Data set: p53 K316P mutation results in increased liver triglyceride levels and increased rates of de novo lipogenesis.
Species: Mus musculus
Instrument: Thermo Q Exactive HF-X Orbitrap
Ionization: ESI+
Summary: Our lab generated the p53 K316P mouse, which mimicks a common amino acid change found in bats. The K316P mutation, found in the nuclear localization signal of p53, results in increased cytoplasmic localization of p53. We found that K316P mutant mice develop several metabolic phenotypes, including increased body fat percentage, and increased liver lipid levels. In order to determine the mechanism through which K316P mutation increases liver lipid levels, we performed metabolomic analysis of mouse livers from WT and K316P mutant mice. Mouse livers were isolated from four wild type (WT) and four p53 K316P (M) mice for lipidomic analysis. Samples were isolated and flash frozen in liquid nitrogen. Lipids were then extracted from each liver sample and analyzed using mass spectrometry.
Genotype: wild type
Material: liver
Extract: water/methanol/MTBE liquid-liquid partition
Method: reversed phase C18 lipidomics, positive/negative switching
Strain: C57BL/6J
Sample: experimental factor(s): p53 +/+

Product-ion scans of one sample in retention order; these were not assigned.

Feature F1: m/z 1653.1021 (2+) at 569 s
383.1671 9
478.3292 43
479.3322 11
504.3443 15
550.3295 100
551.3325 34
623.5035 12
728.2413 9
820.5839 11
860.4892 11
1236.3230 11
1236.8083 31
1237.3114 22
1249.3143 29
1249.8175 89
1250.3186 57
1250.8098 16
1653.0957 82

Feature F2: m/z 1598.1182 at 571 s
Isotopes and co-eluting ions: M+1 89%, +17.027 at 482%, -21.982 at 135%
125.0001 5
184.0733 100
806.5695 5

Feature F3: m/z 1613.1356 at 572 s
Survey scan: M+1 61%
125.0000 5
184.0734 100
185.0769 5
806.5695 4
807.5728 4

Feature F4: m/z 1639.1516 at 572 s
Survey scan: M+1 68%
125.0001 6
184.0734 100
185.0769 5

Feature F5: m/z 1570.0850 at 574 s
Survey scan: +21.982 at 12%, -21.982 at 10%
125.0000 5
184.0733 100
806.5699 7

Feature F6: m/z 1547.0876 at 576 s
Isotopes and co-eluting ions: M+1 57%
125.0000 4
184.0733 100
185.0768 6
782.5700 4
783.5745 4

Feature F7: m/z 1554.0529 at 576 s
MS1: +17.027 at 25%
109.1015 5
117.0703 5
119.0859 6
121.1010 4
131.0860 6
133.1014 3
145.1013 3
184.0735 14
265.2529 3
302.2098 3
354.2796 4
623.5038 89
649.5192 100

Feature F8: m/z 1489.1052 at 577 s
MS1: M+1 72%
125.0002 4
184.0736 100
185.0770 7

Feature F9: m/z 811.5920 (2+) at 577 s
86.0971 10
125.0002 5
184.0736 100
185.0771 32
186.0781 22

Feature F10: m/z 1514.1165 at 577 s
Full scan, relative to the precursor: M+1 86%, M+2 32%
125.0002 4
184.0735 100
732.5555 4
782.5690 4

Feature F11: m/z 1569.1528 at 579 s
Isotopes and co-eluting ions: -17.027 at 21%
125.0002 6
184.0736 100
185.0771 25
186.0780 15
784.5769 3

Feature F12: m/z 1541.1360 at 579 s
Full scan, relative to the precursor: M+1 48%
125.0001 4
184.0735 100
185.0771 6

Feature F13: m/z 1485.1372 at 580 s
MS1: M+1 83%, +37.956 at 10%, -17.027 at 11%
125.0000 4
184.0733 100
782.5687 4

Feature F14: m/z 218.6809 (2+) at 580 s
52.5679 91
53.9068 77
60.9917 100
68.8842 89
97.2517 75
100.7215 90
125.3529 85
150.3174 89

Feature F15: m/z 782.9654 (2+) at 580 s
86.0969 8
124.9999 4
184.0733 100

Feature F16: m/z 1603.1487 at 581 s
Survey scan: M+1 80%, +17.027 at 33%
125.0000 5
184.0733 100
185.0768 5

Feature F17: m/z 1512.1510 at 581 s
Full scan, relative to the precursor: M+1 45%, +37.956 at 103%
125.0000 5
184.0733 100
185.0768 6

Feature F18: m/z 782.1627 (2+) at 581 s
86.0969 7
124.9999 3
184.0733 100

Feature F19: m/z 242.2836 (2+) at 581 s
142.1590 3
184.2058 1
186.2215 2
242.2841 100

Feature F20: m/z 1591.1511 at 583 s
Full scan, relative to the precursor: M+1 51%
125.0001 5
184.0734 100
185.0769 5

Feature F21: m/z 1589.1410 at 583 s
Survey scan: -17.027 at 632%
125.0000 4
184.0733 100
782.5690 4

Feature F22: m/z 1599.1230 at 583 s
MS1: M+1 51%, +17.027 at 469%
125.0000 5
184.0734 100
185.0770 6
808.5851 3
809.5873 3

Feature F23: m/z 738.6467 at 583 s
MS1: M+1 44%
86.0970 8
125.0000 4
184.0733 100

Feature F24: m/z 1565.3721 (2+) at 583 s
125.0000 7
184.0727 100
185.0765 6

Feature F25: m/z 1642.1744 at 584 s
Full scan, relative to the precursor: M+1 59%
124.9999 4
184.0733 100
834.6000 3

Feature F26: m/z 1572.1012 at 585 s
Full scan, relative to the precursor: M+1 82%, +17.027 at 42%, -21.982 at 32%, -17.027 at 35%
125.0001 5
184.0734 100
782.5698 3

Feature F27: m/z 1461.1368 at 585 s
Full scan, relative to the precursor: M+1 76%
125.0000 4
184.0734 100
758.5690 4

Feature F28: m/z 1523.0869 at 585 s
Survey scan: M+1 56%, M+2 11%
125.0000 4
184.0734 100
185.0769 7
758.5710 4
759.5735 3

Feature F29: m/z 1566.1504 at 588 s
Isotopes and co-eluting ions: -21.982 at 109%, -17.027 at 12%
125.0002 4
184.0736 100
758.5699 3

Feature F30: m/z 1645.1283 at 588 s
125.0002 5
184.0736 100
758.5720 7

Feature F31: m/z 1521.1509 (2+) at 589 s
125.0001 5
184.0736 100
185.0771 25
186.0780 15
760.5764 3

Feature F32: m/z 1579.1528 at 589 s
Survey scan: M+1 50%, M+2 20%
125.0003 5
184.0736 100
185.0770 6

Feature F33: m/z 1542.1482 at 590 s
125.0001 4
184.0733 100
758.5688 4
784.5858 4

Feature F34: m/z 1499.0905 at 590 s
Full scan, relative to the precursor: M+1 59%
125.0000 4
184.0733 100
185.0770 6
758.5675 4
759.5740 4

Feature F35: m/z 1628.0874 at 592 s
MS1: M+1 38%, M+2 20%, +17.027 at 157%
119.0856 6
133.1012 5
184.0734 6
203.1793 8
239.2362 3
302.1610 3
313.2734 60
314.2775 14
330.2802 4
599.5032 100
600.5067 77

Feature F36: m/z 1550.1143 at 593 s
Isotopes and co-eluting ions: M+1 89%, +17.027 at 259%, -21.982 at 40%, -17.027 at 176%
125.0001 5
184.0735 100
784.5855 5

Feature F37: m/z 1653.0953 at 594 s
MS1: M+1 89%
119.0855 4
121.1016 5
133.1009 4
135.1167 4
203.1798 5
265.2528 4
339.2893 37
625.5191 100

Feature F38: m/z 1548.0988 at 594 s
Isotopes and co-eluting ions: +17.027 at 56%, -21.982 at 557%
124.9999 5
184.0733 100
808.5856 3

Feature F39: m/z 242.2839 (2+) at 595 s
142.1590 2
184.2063 1
186.2215 2
214.8207 1
242.2842 100

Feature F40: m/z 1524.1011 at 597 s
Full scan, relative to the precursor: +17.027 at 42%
125.0002 4
184.0734 100
758.5678 7

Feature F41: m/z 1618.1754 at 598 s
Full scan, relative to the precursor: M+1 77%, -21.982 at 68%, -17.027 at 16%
124.9999 5
184.0733 100
185.0767 3

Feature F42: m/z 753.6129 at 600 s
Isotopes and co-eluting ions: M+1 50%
86.0969 7
125.0000 4
184.0733 100

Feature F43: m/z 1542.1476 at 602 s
124.9999 4
184.0733 100
758.5687 4
784.5843 4

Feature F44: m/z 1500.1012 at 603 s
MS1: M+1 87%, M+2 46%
125.0000 4
184.0733 100
784.5835 7

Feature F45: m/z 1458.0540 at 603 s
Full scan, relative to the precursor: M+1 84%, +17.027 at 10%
109.1015 7
121.1010 3
123.1167 4
263.2367 5
306.2796 4
575.5035 90
601.5191 100

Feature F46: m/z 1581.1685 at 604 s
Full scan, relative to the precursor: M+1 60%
125.0000 5
184.0734 100
185.0769 6

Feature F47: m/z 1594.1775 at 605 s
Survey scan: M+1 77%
125.0000 5
184.0733 100
185.0768 4

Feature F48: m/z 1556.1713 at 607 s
125.0000 4
184.0733 100
185.0770 5
601.5189 5
602.5229 7
603.5260 3

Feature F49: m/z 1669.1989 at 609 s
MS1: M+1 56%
125.0001 5
184.0734 100
185.0769 5
834.6002 4
835.6036 4

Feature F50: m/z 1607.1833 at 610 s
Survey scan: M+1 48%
125.0000 5
184.0733 100
185.0769 6

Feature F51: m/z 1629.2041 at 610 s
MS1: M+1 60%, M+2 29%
124.9999 4
184.0733 100
185.0767 5

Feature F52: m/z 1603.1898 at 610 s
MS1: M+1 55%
125.0000 5
184.0733 100
185.0769 6

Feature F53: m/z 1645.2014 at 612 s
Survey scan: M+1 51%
125.0002 5
184.0736 100
185.0771 6

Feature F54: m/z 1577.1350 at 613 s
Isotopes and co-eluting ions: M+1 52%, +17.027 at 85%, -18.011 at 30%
125.0000 5
184.0734 100
185.0768 6
834.6006 3
835.6049 4

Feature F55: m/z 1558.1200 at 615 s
124.9999 5
184.0733 100
834.5987 6

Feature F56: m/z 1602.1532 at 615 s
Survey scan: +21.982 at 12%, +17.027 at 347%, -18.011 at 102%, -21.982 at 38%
124.9999 5
184.0734 100
834.5989 5

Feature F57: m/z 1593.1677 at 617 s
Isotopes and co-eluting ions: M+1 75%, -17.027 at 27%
125.0001 4
184.0734 100
185.0769 6

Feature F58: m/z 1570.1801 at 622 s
125.0000 4
184.0733 100
760.5854 4
810.5989 4

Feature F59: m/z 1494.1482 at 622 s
125.0000 3
184.0733 100
734.5693 5
760.5847 5

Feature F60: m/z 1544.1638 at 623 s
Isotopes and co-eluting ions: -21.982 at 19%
125.0001 4
184.0734 100
734.5706 5
810.6005 5
